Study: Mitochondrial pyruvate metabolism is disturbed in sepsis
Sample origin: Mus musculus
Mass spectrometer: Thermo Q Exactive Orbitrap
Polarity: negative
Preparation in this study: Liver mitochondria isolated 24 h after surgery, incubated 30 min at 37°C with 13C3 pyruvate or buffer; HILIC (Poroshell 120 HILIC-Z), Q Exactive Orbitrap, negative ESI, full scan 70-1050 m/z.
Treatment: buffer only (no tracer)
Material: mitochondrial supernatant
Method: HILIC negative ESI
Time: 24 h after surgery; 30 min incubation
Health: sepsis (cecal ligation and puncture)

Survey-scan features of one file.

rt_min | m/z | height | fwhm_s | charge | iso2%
1.74 | 113.926 | 1.1e6 | 10 | - | -
1.74 | 147.030 | 3.3e5 | 7 | - | -
1.75 | 116.928 | 7.6e6 | 3 | - | -
1.77 | 79.957 | 6.0e5 | 6 | - | -
1.77 | 341.121 | 5.3e5 | 9 | - | -
1.77 | 153.056 | 4.3e5 | 22 | - | -
1.78 | 234.975 | 8.6e6 | 3 | - | -
1.79 | 483.132 | 3.1e6 | 16 | 1 | -
1.79 | 417.135 | 4.2e5 | 9 | - | -
1.80 | 79.957 | 6.1e5 | 3 | - | -
1.81 | 141.017 | 8.0e6 | 8 | - | -
1.81 | 307.989 | 1.3e6 | 13 | 1 | -
1.81 | 209.064 | 6.3e5 | 13 | - | -
1.81 | 632.184 | 4.0e5 | 10 | - | -
1.81 | 209.061 | 3.2e5 | 12 | - | -
1.82 | 290.067 | 8.3e5 | 13 | 1 | -
1.83 | 236.970 | 5.9e6 | 7 | - | -
1.83 | 158.119 | 2.4e6 | 20 | 1 | -
1.83 | 113.024 | 1.8e6 | 206 | - | -
1.83 | 160.935 | 8.7e5 | 12 | - | -
1.84 | 174.113 | 5.6e5 | 16 | - | -
1.86 | 208.060 | 4.8e5 | 9 | - | -
1.88 | 119.035 | 1.8e6 | 34 | - | -
1.89 | 385.023 | 6.3e5 | 26 | 1 | -
1.89 | 384.025 | 5.3e5 | 30 | - | -
1.93 | 141.017 | 9.4e6 | 8 | - | -
1.93 | 116.928 | 8.2e6 | 9 | - | -
1.93 | 232.975 | 8.8e5 | 67 | - | -
1.94 | 191.984 | 3.9e5 | 110 | - | -
1.95 | 236.971 | 9.8e6 | 8 | - | -
1.95 | 263.993 | 3.5e5 | 23 | - | -
1.98 | 412.932 | 6.6e5 | 58 | - | -
1.99 | 411.934 | 1.0e6 | 51 | - | -
1.99 | 413.929 | 3.6e5 | 50 | - | -
2.01 | 249.977 | 1.5e6 | 74 | - | -
2.02 | 291.987 | 7.7e5 | 65 | 1 | -
2.02 | 410.936 | 4.7e5 | 65 | - | -
2.03 | 447.901 | 4.3e5 | 84 | - | -
2.04 | 370.921 | 8.9e5 | 50 | - | -
2.04 | 369.923 | 7.7e5 | 64 | - | -
2.04 | 448.899 | 5.0e5 | 74 | - | -
2.09 | 155.002 | 3.0e6 | 36 | - | -
2.09 | 237.977 | 4.6e5 | 107 | - | -
2.09 | 371.919 | 3.1e5 | 57 | - | -
2.10 | 116.928 | 9.7e6 | 3 | - | -
2.16 | 116.928 | 9.2e6 | 5 | - | -
2.16 | 207.967 | 4.9e5 | 69 | - | -
2.32 | 116.928 | 9.5e6 | 17 | - | -
2.32 | 141.017 | 8.7e6 | 17 | - | -
2.32 | 115.921 | 4.6e6 | 8 | - | -
2.49 | 116.928 | 9.2e6 | 5 | - | -
2.50 | 233.866 | 3.3e5 | 98 | - | -
2.54 | 119.035 | 2.0e6 | 33 | - | -
2.55 | 116.928 | 9.2e6 | 3 | - | -
2.58 | 141.017 | 8.5e6 | 4 | - | -
2.59 | 115.921 | 4.8e6 | 14 | - | -
2.62 | 116.928 | 9.5e6 | 9 | - | -
2.66 | 141.017 | 8.1e6 | 4 | - | -
2.66 | 115.921 | 4.6e6 | 4 | - | -
2.69 | 116.928 | 8.4e6 | 3 | - | -
2.74 | 116.928 | 9.6e6 | 12 | - | -
2.76 | 141.017 | 8.8e6 | 11 | - | -
2.76 | 155.002 | 3.2e6 | 35 | - | -
2.77 | 115.921 | 4.9e6 | 15 | - | -
2.86 | 116.928 | 9.2e6 | 8 | - | -
2.96 | 119.035 | 1.8e6 | 20 | - | -
3.03 | 115.921 | 4.4e6 | 10 | - | -
3.15 | 141.017 | 8.1e6 | 2 | - | -
3.15 | 115.921 | 4.8e6 | 4 | - | -
3.16 | 119.035 | 1.9e6 | 5 | - | -
3.17 | 116.928 | 7.5e6 | 2 | - | -
3.22 | 141.017 | 9.6e6 | 24 | - | -
3.23 | 115.921 | 4.6e6 | 18 | - | -
3.23 | 119.035 | 1.9e6 | 7 | - | -
3.28 | 141.017 | 9.0e6 | 5 | - | -
3.41 | 116.928 | 9.2e6 | 14 | - | -
3.44 | 119.035 | 1.6e6 | 4 | - | -
3.50 | 141.017 | 9.8e6 | 14 | - | -
3.50 | 115.921 | 4.4e6 | 4 | - | -
3.50 | 119.035 | 1.7e6 | 11 | - | -
3.54 | 116.928 | 8.0e6 | 4 | - | -
3.56 | 141.017 | 1.1e7 | 8 | - | -
3.56 | 116.928 | 9.6e6 | 7 | - | -
3.56 | 115.921 | 4.8e6 | 26 | - | -
3.56 | 155.002 | 3.6e6 | 50 | - | -
3.69 | 119.035 | 1.6e6 | 3 | - | -
3.79 | 119.035 | 1.6e6 | 6 | - | -
3.91 | 116.928 | 8.9e6 | 18 | - | -
3.95 | 116.928 | 9.3e6 | 4 | - | -
3.95 | 119.035 | 1.7e6 | 7 | - | -
3.99 | 116.928 | 8.2e6 | 4 | - | -
4.01 | 115.921 | 3.8e6 | 7 | - | -
4.03 | 119.035 | 1.8e6 | 5 | - | -
4.12 | 115.921 | 4.3e6 | 5 | - | -
4.21 | 116.928 | 1.0e7 | 11 | - | -
4.21 | 115.921 | 4.0e6 | 6 | - | -
4.32 | 115.921 | 3.9e6 | 9 | - | -
4.36 | 208.060 | 3.3e5 | 10 | - | -
4.40 | 208.059 | 3.3e5 | 17 | - | -
4.42 | 115.921 | 3.6e6 | 4 | - | -
4.42 | 119.035 | 1.8e6 | 24 | - | -
4.42 | 79.957 | 4.4e5 | 21 | - | -
4.47 | 116.928 | 1.0e7 | 10 | - | -
4.47 | 99.009 | 7.5e5 | 4 | - | -
4.52 | 208.059 | 3.3e5 | 11 | - | -
4.58 | 99.009 | 9.3e5 | 4 | - | -
4.63 | 115.921 | 3.8e6 | 79 | - | -
4.64 | 99.009 | 8.6e5 | 15 | - | -
4.67 | 119.035 | 1.9e6 | 14 | - | -
4.68 | 208.059 | 4.0e5 | 11 | - | -
4.71 | 155.002 | 4.5e6 | 57 | - | -
4.80 | 79.957 | 6.7e5 | 4 | - | -
4.83 | 208.059 | 9.5e5 | 8 | - | -
4.87 | 208.057 | 3.5e5 | 14 | - | -
4.91 | 208.071 | 4.2e5 | 6 | - | -
4.92 | 386.020 | 5.0e5 | 25 | - | -
4.94 | 357.999 | 3.1e5 | 17 | - | -
4.95 | 79.957 | 2.1e6 | 27 | - | -
4.96 | 503.227 | 3.1e5 | 30 | - | -
4.98 | 417.135 | 3.0e6 | 15 | 1 | 10
4.98 | 307.988 | 2.0e6 | 27 | 1 | -
4.98 | 384.025 | 1.3e6 | 24 | 1 | 8
4.98 | 208.069 | 1.3e6 | 15 | - | -
4.98 | 209.064 | 1.1e6 | 41 | - | -
4.98 | 439.118 | 1.0e6 | 16 | - | -
4.98 | 385.023 | 1.0e6 | 24 | 1 | -
4.98 | 209.062 | 6.3e5 | 33 | - | -
4.98 | 466.029 | 3.9e5 | 19 | - | -
4.98 | 614.315 | 3.0e5 | 20 | - | -
4.99 | 211.063 | 6.0e5 | 39 | - | -
4.99 | 304.051 | 4.8e5 | 41 | - | -
4.99 | 578.279 | 3.8e5 | 14 | - | -
5.01 | 208.059 | 1.3e6 | 17 | - | -
5.02 | 467.027 | 3.6e5 | 19 | - | -
5.03 | 290.067 | 3.3e6 | 42 | 1 | -
5.03 | 210.068 | 1.5e6 | 38 | - | -
5.03 | 276.051 | 7.4e5 | 42 | - | -
5.03 | 550.180 | 3.4e5 | 22 | - | -
5.06 | 116.928 | 1.0e7 | 2 | - | -
5.08 | 208.071 | 5.4e5 | 25 | - | -
5.09 | 208.069 | 1.1e6 | 25 | - | -
5.12 | 116.928 | 1.1e7 | 3 | - | -
5.15 | 113.024 | 1.7e6 | 10 | - | -
5.16 | 119.035 | 2.2e6 | 42 | - | -
5.21 | 382.028 | 4.4e5 | 44 | - | -
5.31 | 113.024 | 1.5e6 | 2 | - | -
5.34 | 155.002 | 4.5e6 | 38 | - | -
5.36 | 208.059 | 8.7e5 | 8 | - | -
5.38 | 113.024 | 1.7e6 | 5 | - | -
5.45 | 208.060 | 7.3e5 | 11 | - | -
5.46 | 208.060 | 5.7e5 | 5 | - | -
5.47 | 113.024 | 1.6e6 | 4 | - | -
5.56 | 117.929 | 1.7e6 | 233 | - | -
5.69 | 113.024 | 1.7e6 | 18 | - | -
5.88 | 141.018 | 3.9e5 | 4 | - | -
5.91 | 194.905 | 9.5e5 | 50 | - | -
6.05 | 114.056 | 2.7e6 | 395 | - | -
6.09 | 156.103 | 5.0e6 | 239 | 1 | -
6.16 | 155.002 | 5.3e6 | 47 | - | -
6.17 | 176.093 | 3.4e5 | 301 | - | -
6.22 | 113.024 | 1.5e6 | 4 | - | -
6.24 | 158.119 | 9.2e6 | 6 | 1 | -
6.25 | 335.077 | 8.7e5 | 6 | 1 | -
6.25 | 240.121 | 7.8e5 | 6 | - | -
6.25 | 334.079 | 5.3e5 | 6 | - | -
6.33 | 202.987 | 8.4e5 | 193 | - | -
6.34 | 448.899 | 5.7e5 | 103 | - | -
6.34 | 370.921 | 4.6e5 | 86 | - | -
6.35 | 447.901 | 5.6e5 | 107 | - | -
6.35 | 369.923 | 4.3e5 | 83 | - | -
6.39 | 113.024 | 1.7e6 | 12 | - | -
6.39 | 220.960 | 1.6e6 | 121 | - | -
6.40 | 222.955 | 5.6e5 | 115 | - | -
6.48 | 257.924 | 5.7e5 | 100 | - | -
6.50 | 113.024 | 1.7e6 | 8 | - | -
6.52 | 155.002 | 6.9e6 | 23 | - | -
6.52 | 308.170 | 3.5e5 | 152 | - | -
6.55 | 221.957 | 2.8e6 | 127 | 1 | -
6.60 | 155.002 | 6.7e6 | 8 | - | -
6.64 | 156.087 | 4.3e5 | 7 | - | -
6.65 | 156.085 | 1.8e6 | 8 | - | -
6.65 | 112.098 | 8.9e5 | 8 | - | -
6.65 | 239.093 | 7.4e5 | 8 | - | -
6.65 | 138.074 | 3.9e5 | 8 | - | -
6.66 | 273.031 | 6.3e5 | 8 | - | -
6.67 | 274.029 | 8.9e5 | 8 | - | -
6.67 | 139.080 | 5.1e5 | 8 | - | -
6.67 | 155.078 | 3.7e5 | 8 | - | -
6.68 | 179.073 | 9.3e5 | 8 | - | -
6.71 | 113.024 | 1.6e6 | 8 | - | -
6.78 | 141.019 | 4.4e5 | 4 | - | -
6.83 | 302.962 | 1.0e6 | 130 | - | -
6.84 | 190.108 | 3.0e5 | 204 | - | -
6.85 | 155.002 | 7.5e6 | 11 | - | -
6.86 | 98.061 | 5.2e5 | 214 | - | -
6.86 | 210.999 | 3.0e5 | 368 | - | -
6.90 | 155.002 | 7.8e6 | 5 | - | -
7.01 | 115.921 | 4.7e6 | 75 | - | -
7.02 | 140.108 | 3.0e6 | 250 | - | -
7.02 | 177.968 | 2.5e6 | 121 | - | -
